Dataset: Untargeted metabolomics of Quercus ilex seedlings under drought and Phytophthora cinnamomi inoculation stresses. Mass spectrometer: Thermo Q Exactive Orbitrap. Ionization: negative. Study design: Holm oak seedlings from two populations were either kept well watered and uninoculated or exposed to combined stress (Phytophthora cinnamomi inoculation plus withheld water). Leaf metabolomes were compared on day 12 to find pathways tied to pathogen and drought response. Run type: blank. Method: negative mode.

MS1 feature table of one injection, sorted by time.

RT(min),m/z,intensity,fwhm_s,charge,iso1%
10.62,407.2224,1.1e6,2,1,39
10.62,462.1625,6.0e5,16,-,-
10.63,339.2326,2.8e5,2,-,-
10.63,379.1557,1.2e6,8,1,26
10.63,523.1291,3.4e5,16,1,29
10.63,423.1610,2.1e5,17,-,-
10.63,598.1370,2.0e5,13,-,-
10.63,727.0911,1.9e5,9,-,-
10.64,461.1591,2.4e6,17,-,-
10.65,529.1461,1.2e6,17,1,30
10.65,112.4199,1.0e6,2,-,-
10.65,113.0242,5.7e5,3,-,-
10.65,515.1302,3.3e5,6,-,-
10.65,447.1432,4.6e5,8,-,-
10.65,297.2432,2.6e5,3,-,-
10.66,597.1335,7.2e5,16,-,-
10.66,606.8523,1.5e5,34,-,-
10.66,279.1634,5.4e5,3,-,-
10.66,113.5707,1.9e5,34,-,-
10.66,112.4044,1.6e5,7,-,-
10.67,91.0036,3.2e6,6,-,-
10.68,277.1839,2.6e5,3,-,-
10.68,174.9479,1.6e5,4,-,-
10.69,568.9024,2.1e5,17,-,-
10.69,113.5549,8.7e5,2,-,-
10.69,241.5737,1.6e5,4,-,-
10.70,271.2278,7.9e5,3,1,22
10.70,534.9420,1.6e5,11,-,-
10.71,91.0036,2.6e6,2,-,-
10.71,99.9257,1.1e6,159,-,-
10.71,600.8534,1.8e5,8,-,-
10.72,131.9442,1.9e6,5,-,-
10.72,112.4190,1.0e6,5,-,-
10.72,646.8555,1.9e5,51,-,-
10.74,112.4046,1.6e5,7,-,-
10.75,162.0488,1.6e5,2,-,-
10.75,570.9001,1.6e5,13,-,-
10.76,421.1876,5.7e5,3,1,26
10.76,489.1751,3.5e5,3,-,-
10.77,297.2431,3.1e5,3,-,-
10.78,113.5558,1.3e6,3,-,-
10.78,112.4194,1.3e6,3,-,-
10.78,102.9376,3.0e5,109,-,-
10.78,582.9183,1.8e5,14,-,-
10.78,96.9721,1.7e5,10,-,-
10.79,131.9442,1.9e6,4,-,-
10.79,116.0254,1.6e5,12,-,-
10.80,584.9158,1.7e5,14,-,-
10.80,159.0298,1.7e5,34,-,-
10.80,248.9467,2.3e5,9,-,-
10.81,91.0036,2.6e6,1,-,-
10.81,112.9818,2.6e6,10,-,-
10.83,489.2140,1.8e5,3,-,-
10.83,421.2264,1.5e6,3,1,22
10.83,248.9735,2.3e5,3,-,-
10.84,91.0036,2.9e6,3,-,-
10.84,532.8660,2.1e5,14,-,-
10.84,132.9482,2.0e5,24,-,-
10.84,533.2272,1.6e5,3,-,-
10.85,339.1995,3.4e6,24,1,24
10.85,112.4193,1.1e6,2,-,-
10.85,407.1871,5.1e5,11,1,24
10.85,113.0258,2.3e5,5,-,-
10.85,475.1746,1.8e5,12,-,-
10.87,131.9442,1.9e6,1,-,-
10.87,481.3326,2.0e5,2,-,-
10.87,248.9721,2.9e5,3,-,-
10.88,397.2262,2.4e6,3,1,19
10.88,112.9459,3.5e5,6,-,-
10.88,376.9037,1.7e5,55,-,-
10.88,144.9236,3.2e6,2,-,-
10.88,465.2139,3.6e5,3,-,-
10.89,515.2165,1.6e5,3,-,-
10.89,113.0242,5.9e5,3,-,-
10.89,270.9058,1.7e5,41,-,-
10.89,113.0020,1.6e5,3,-,-
10.90,380.8721,1.7e5,29,-,-
10.90,112.4195,1.1e6,5,-,-
10.90,113.5565,1.1e6,3,-,-
10.91,91.0036,2.5e6,3,-,-
10.92,299.2588,5.0e5,2,-,-
10.92,523.2372,3.0e5,3,-,-
10.92,382.9252,1.9e5,71,-,-
10.92,131.9442,1.9e6,3,-,-
10.92,455.2501,1.4e6,3,1,33
10.93,112.4204,7.1e5,1,-,-
10.93,596.9343,1.6e5,11,-,-
10.94,91.0036,2.5e6,5,-,-
10.94,248.9729,2.5e5,5,-,-
10.94,600.8535,1.5e5,9,-,-
10.95,291.1998,3.5e5,7,-,-
10.95,696.8601,2.0e5,8,-,-
10.95,653.8761,1.8e5,21,-,-
10.96,441.2525,9.2e5,3,1,23
10.96,112.9764,3.6e5,7,-,-
10.96,667.8507,1.7e5,6,-,-
10.96,277.1839,2.4e5,4,-,-
10.96,684.8611,1.7e5,2,-,-
10.97,113.5556,9.8e5,3,-,-
10.98,403.2639,4.9e5,2,1,37
10.98,112.4192,1.2e6,6,-,-
10.98,355.3215,1.7e5,1,-,-
10.99,145.9235,5.2e5,84,-,-
10.99,142.9288,2.6e5,5,-,-
10.99,83.9307,1.7e5,114,-,-
10.99,174.9499,1.6e5,10,-,-
10.99,131.9442,2.1e6,4,-,-
10.99,98.9391,1.2e6,120,-,-
10.99,113.5564,1.2e6,2,-,-
10.99,128.9496,9.3e5,239,-,-
10.99,612.5932,4.2e5,2,1,40
10.99,735.8376,1.6e5,15,-,-
11.00,116.9208,7.5e5,249,-,-
11.01,165.0406,2.2e5,2,-,-
11.01,469.2656,7.6e5,5,1,34
11.01,313.2382,3.6e5,2,-,-
11.02,113.5554,7.4e5,2,-,-
11.02,789.8506,2.0e5,17,-,-
11.02,684.8610,1.7e5,4,-,-
11.03,91.0036,2.3e6,2,-,-
11.03,485.2787,5.1e5,3,-,-
11.03,669.5784,2.8e6,2,1,44
11.03,755.5243,2.0e6,2,1,48
11.03,505.3326,4.0e5,2,-,-
11.03,248.9737,2.4e5,9,-,-
11.03,459.3264,2.4e5,2,-,-
11.04,737.5657,1.6e6,2,1,54
11.04,573.3196,2.5e5,2,-,-
11.04,659.5495,2.1e5,2,-,-
11.04,248.5813,1.6e5,3,-,-
11.04,328.9034,7.2e5,272,-,-
11.04,112.9920,5.7e5,56,-,-
11.04,355.1579,5.1e5,3,-,-
11.04,521.1652,2.3e5,2,-,-
11.04,323.2200,2.2e5,2,-,-
11.04,595.1697,1.8e5,1,-,-
11.04,385.1902,1.8e5,2,-,-
11.04,459.1954,1.8e5,1,-,-
11.04,453.1776,1.6e5,2,-,-
11.04,145.9415,1.5e5,31,-,-
11.04,646.9077,1.5e5,3,-,-
11.05,113.5560,1.1e6,3,-,-
11.05,589.1527,2.4e5,2,-,-
11.05,372.3118,2.0e5,2,-,-
11.05,657.1397,1.9e5,2,-,-
11.05,527.1820,1.7e5,2,-,-
11.05,112.9718,2.8e5,9,-,-
11.05,113.0259,2.1e5,2,-,-
11.05,255.2326,2.1e5,3,-,-
11.05,725.1272,2.1e5,2,-,-
11.05,793.1145,1.7e5,2,-,-
11.06,248.9467,2.5e5,9,-,-
11.06,584.8843,1.7e5,9,-,-
11.07,91.0036,2.7e6,3,-,-
11.08,698.9103,1.8e5,3,-,-
11.08,96.9722,1.7e5,4,-,-
11.09,112.4204,5.7e5,2,-,-
11.09,510.8806,3.1e5,108,-,-
11.09,445.2600,2.7e5,3,-,-
11.09,114.9492,2.4e5,47,-,-
11.09,714.8423,1.8e5,31,-,-
11.09,529.3045,2.1e5,3,-,-
11.09,215.9935,1.6e5,4,-,-
11.10,615.1679,1.6e5,2,-,-
11.10,640.6252,3.5e5,2,-,-
11.10,505.3326,3.4e5,3,1,25
11.10,381.1735,2.7e5,2,-,-
11.10,407.2473,1.9e5,2,-,-
11.11,131.9442,1.9e6,6,-,-
11.11,459.3267,1.5e6,2,1,33
11.11,573.3180,3.0e5,2,-,-
11.11,91.0036,2.4e6,3,-,-
11.12,113.5563,1.1e6,5,-,-
11.12,112.4188,1.1e6,3,-,-
11.12,113.0258,2.0e5,4,-,-
11.12,112.9467,2.5e5,4,-,-
11.13,113.5546,5.6e5,1,-,-
11.13,666.8416,1.7e5,28,-,-
11.13,328.1831,1.6e5,7,-,-
11.13,394.1747,3.7e5,11,-,-
11.13,483.2814,2.0e5,4,-,-
11.14,327.1902,3.1e5,13,-,-
11.14,529.1462,3.5e5,10,1,37
11.15,789.8506,2.1e5,13,-,-
11.15,91.0036,2.3e6,1,-,-
11.15,113.5571,6.5e5,7,-,-
11.15,462.1625,1.7e5,10,-,-
11.16,432.9257,1.6e5,27,-,-
11.16,475.1745,1.6e5,7,-,-
11.16,144.9233,3.3e6,9,-,-
11.17,91.0036,2.7e6,3,-,-
11.18,466.8731,1.6e5,35,-,-
11.18,112.4195,8.9e5,3,-,-
11.19,144.9233,3.3e6,1,-,-
11.19,112.9816,1.9e6,6,-,-
11.20,78.9589,1.6e6,2,-,-
11.20,430.9279,9.9e5,158,-,-
11.21,174.9637,1.5e5,16,-,-
11.21,113.5548,5.2e5,3,-,-
11.22,113.5562,1.0e6,5,-,-
11.22,112.9458,2.9e5,4,-,-
11.22,144.9233,3.0e6,3,-,-
11.22,803.8248,1.7e5,15,-,-
11.23,96.9724,1.9e5,6,-,-
11.23,291.1999,1.7e5,8,-,-
11.23,113.0115,1.8e5,19,-,-
11.23,332.1737,1.7e5,12,-,-
11.24,701.5568,6.4e5,2,1,39
11.24,112.9977,1.7e5,11,-,-
11.24,361.1664,7.2e5,5,1,19
11.24,429.1536,2.7e5,5,-,-
11.24,732.8287,2.0e5,11,-,-
11.24,497.1416,1.7e5,4,-,-
11.25,91.0036,2.6e6,4,-,-
11.25,131.9442,1.7e6,10,-,-
11.25,445.2081,3.2e5,5,1,45
11.25,474.2108,1.9e5,7,-,-
11.26,459.2758,3.4e5,5,-,-
11.27,735.8380,2.5e5,3,-,-
11.27,769.8306,1.9e5,16,-,-
11.28,990.8046,2.2e5,8,-,-
11.29,687.8691,3.1e5,6,-,-
11.29,701.8438,2.2e5,3,-,-
11.30,144.9233,3.2e6,3,-,-
11.30,702.8770,2.2e5,76,-,-
11.31,386.9394,3.6e5,129,-,-
11.31,653.8759,2.6e5,39,-,-
11.31,459.3267,7.6e5,2,1,31
11.32,341.2694,2.4e5,2,-,-
11.32,112.4187,9.0e5,3,-,-
11.32,112.9459,2.6e5,8,-,-
11.33,823.8448,2.0e5,13,-,-
11.34,617.1837,2.1e5,2,-,-
11.35,383.1892,4.5e5,3,-,-
11.35,248.9734,2.8e5,12,-,-
11.36,753.1587,2.3e5,2,-,-
11.36,351.2513,2.0e5,2,-,-
11.36,685.1706,1.9e5,2,-,-
11.36,283.2641,1.9e5,3,-,-
11.36,549.1964,1.7e5,2,-,-
11.36,821.1462,1.7e5,2,-,-
11.37,248.9735,2.6e5,4,-,-
11.37,357.9219,1.6e5,21,-,-
11.37,193.0352,1.6e5,50,-,-
11.38,248.9467,2.3e5,8,-,-
11.38,499.9176,1.7e5,78,-,-
11.38,600.8532,1.8e5,10,-,-
11.38,210.9623,1.7e5,26,-,-
11.39,442.8940,4.0e5,140,-,-
11.39,113.5560,5.9e5,4,-,-
11.39,628.8732,2.5e5,92,-,-
11.39,715.8459,1.6e5,2,-,-
11.40,604.8712,2.5e5,56,-,-
11.40,144.9233,2.8e6,2,-,-
11.41,479.3227,1.8e5,3,-,-
11.41,505.3324,1.4e6,3,1,42
11.41,573.3194,1.0e6,3,1,43
11.41,591.2779,7.0e5,2,1,44
11.42,657.8882,3.4e5,120,-,-
11.44,291.1998,1.9e5,5,-,-
11.44,112.4181,5.3e5,4,-,-
11.45,78.9589,1.9e6,15,-,-
11.45,583.8838,4.6e5,130,-,-
11.45,545.8495,2.4e5,9,-,-
11.45,638.8336,1.8e5,6,-,-
11.45,215.9936,1.6e5,3,-,-
11.45,674.8356,1.6e5,11,-,-
11.46,378.8671,1.6e5,9,-,-
11.46,353.2153,1.0e6,22,1,24
11.47,248.9467,2.0e5,2,-,-
11.47,112.9967,2.2e5,2,-,-
11.48,647.8303,2.0e5,7,-,-
11.48,515.8960,5.3e5,133,-,-
11.48,690.8783,1.9e5,27,-,-
11.48,619.8824,1.7e5,26,-,-
11.48,316.9665,1.6e5,3,-,-
11.49,113.5565,8.2e5,7,-,-
11.49,112.4191,8.2e5,7,-,-
11.49,363.9421,4.6e5,129,-,-
11.49,749.8405,1.8e5,14,-,-
11.50,871.8118,2.0e5,32,-,-
11.50,698.8350,1.8e5,9,-,-
11.50,83.9307,1.8e5,32,-,-
11.51,144.9233,2.9e6,12,-,-
11.51,721.8630,3.8e5,26,-,-
11.52,459.3266,1.0e6,3,1,32
11.52,505.3324,6.8e5,2,1,39
11.52,573.3195,3.2e5,3,1,44
11.52,572.8512,1.6e5,37,-,-
11.53,651.8709,3.7e5,103,-,-
11.53,112.9999,1.9e5,2,-,-
11.53,715.8463,1.7e5,12,-,-
11.54,112.9457,2.6e5,16,-,-
11.54,316.9668,1.6e5,3,-,-
11.55,466.8727,1.6e5,9,-,-
11.55,823.8450,2.0e5,37,-,-
11.55,157.0116,1.7e5,25,-,-
11.56,112.9816,2.0e6,9,-,-
11.56,113.5566,7.7e5,3,-,-
11.56,857.8381,2.0e5,11,-,-
11.56,537.8658,1.7e5,11,-,-
11.57,248.9467,2.1e5,3,-,-
11.57,630.8479,1.8e5,8,-,-
11.57,432.9255,1.7e5,10,-,-
11.58,498.9157,6.3e5,137,-,-
11.58,233.1545,1.6e5,31,-,-
11.59,78.9590,2.0e6,7,-,-
11.59,112.9993,1.6e5,7,-,-
11.60,656.8847,2.3e6,141,-,-
11.60,718.8549,1.7e6,132,-,-
11.60,687.8690,3.0e5,23,-,-
11.60,625.5523,2.6e5,2,-,-
11.60,693.5392,2.2e5,1,-,-
11.60,670.8587,2.0e5,4,-,-
11.60,305.2154,1.7e5,11,-,-
11.61,91.0036,2.2e6,2,-,-
11.61,521.9131,6.4e5,134,-,-
11.61,566.9029,5.2e5,134,-,-
11.61,295.9542,3.7e5,147,-,-
11.61,355.3215,3.2e5,2,-,-
11.61,113.0258,2.1e5,20,-,-
11.62,449.3122,1.4e6,4,1,30
11.62,517.2992,2.5e5,4,-,-
11.62,860.8476,4.8e5,92,-,-
11.63,91.0036,2.7e6,6,-,-
11.63,492.8986,3.6e5,86,-,-
11.64,569.3362,2.8e5,3,-,-
11.64,922.8190,3.8e5,74,-,-
11.64,96.9726,1.6e5,2,-,-
11.65,634.8899,3.5e5,101,-,-
11.65,113.5568,7.9e5,3,-,-
11.65,112.4197,7.8e5,1,-,-
11.65,565.8692,1.6e5,3,-,-
11.66,990.8043,2.3e5,38,-,-
11.67,78.9589,2.1e6,4,-,-
11.67,294.9530,2.0e6,173,-,-
11.67,248.9737,2.3e5,20,-,-
11.67,789.8510,2.3e5,9,-,-
11.67,113.5554,6.9e5,1,-,-
11.67,589.9007,5.4e5,126,-,-
11.67,393.8935,2.9e5,122,-,-
11.68,362.9406,2.3e6,153,-,-
11.68,431.9297,2.3e5,101,-,-
11.68,532.8656,1.8e5,26,-,-
11.69,517.2620,1.9e5,2,-,-
11.70,144.9233,2.8e6,7,-,-
11.70,112.9816,2.0e6,8,-,-
11.70,599.8631,2.5e5,8,-,-
11.70,537.8663,1.8e5,4,-,-
11.70,112.9932,3.4e5,10,-,-
11.71,576.8351,1.7e5,3,-,-
11.71,174.9480,2.0e5,49,-,-
11.72,724.8719,1.5e6,134,-,-
11.73,112.9817,1.9e6,3,-,-
11.74,713.8409,1.7e5,14,-,-
11.75,453.9260,8.4e5,138,-,-
11.75,385.9385,9.9e5,139,-,-
11.75,112.9719,2.5e5,8,-,-
11.75,180.0594,1.7e5,18,-,-
11.76,112.9821,1.8e6,1,-,-
11.76,714.8423,1.8e5,24,-,-
11.76,704.8515,1.6e5,3,-,-
11.76,577.8670,1.6e5,8,-,-
11.76,800.8160,2.5e5,5,-,-
11.76,868.8036,1.6e5,2,-,-
11.77,369.3370,3.1e5,2,-,-
11.78,738.8455,1.8e5,17,-,-
11.78,749.8107,1.7e5,3,-,-
11.78,96.9722,2.3e5,10,-,-
11.78,112.4210,2.0e5,3,-,-
11.79,113.5560,8.9e5,6,-,-
11.79,112.4194,8.8e5,6,-,-
11.79,296.9505,3.6e5,132,-,-
11.79,583.3520,1.6e5,3,-,-
11.79,112.4184,7.8e5,2,-,-
11.79,112.9459,2.8e5,6,-,-
11.80,364.9371,3.6e5,99,-,-
11.80,712.8089,1.6e5,5,-,-
11.80,474.8670,1.5e5,28,-,-
11.81,916.8005,2.3e5,24,-,-
11.82,652.8715,1.5e5,44,-,-
11.82,248.9467,2.0e5,5,-,-
11.83,522.9141,2.9e5,89,-,-
11.84,928.8350,2.8e5,37,-,-
11.84,341.1952,2.3e5,14,-,-
11.84,644.8223,1.8e5,8,-,-
11.84,205.0335,1.6e5,13,-,-
11.84,407.1870,4.7e5,10,-,-
11.84,578.8684,2.6e5,121,-,-
11.85,1024.7691,1.6e5,3,-,-
11.85,340.2029,8.4e5,12,1,12
11.85,475.1746,1.9e5,12,-,-
11.85,690.8780,1.6e5,6,-,-
11.86,91.0036,2.4e6,11,-,-
11.86,854.8306,7.3e5,101,-,-
11.86,96.9727,1.8e5,10,-,-
11.87,317.9510,1.3e6,149,-,-
11.87,112.4185,7.4e5,1,-,-
11.87,113.5569,7.2e5,3,-,-
11.87,141.0192,1.7e5,50,-,-
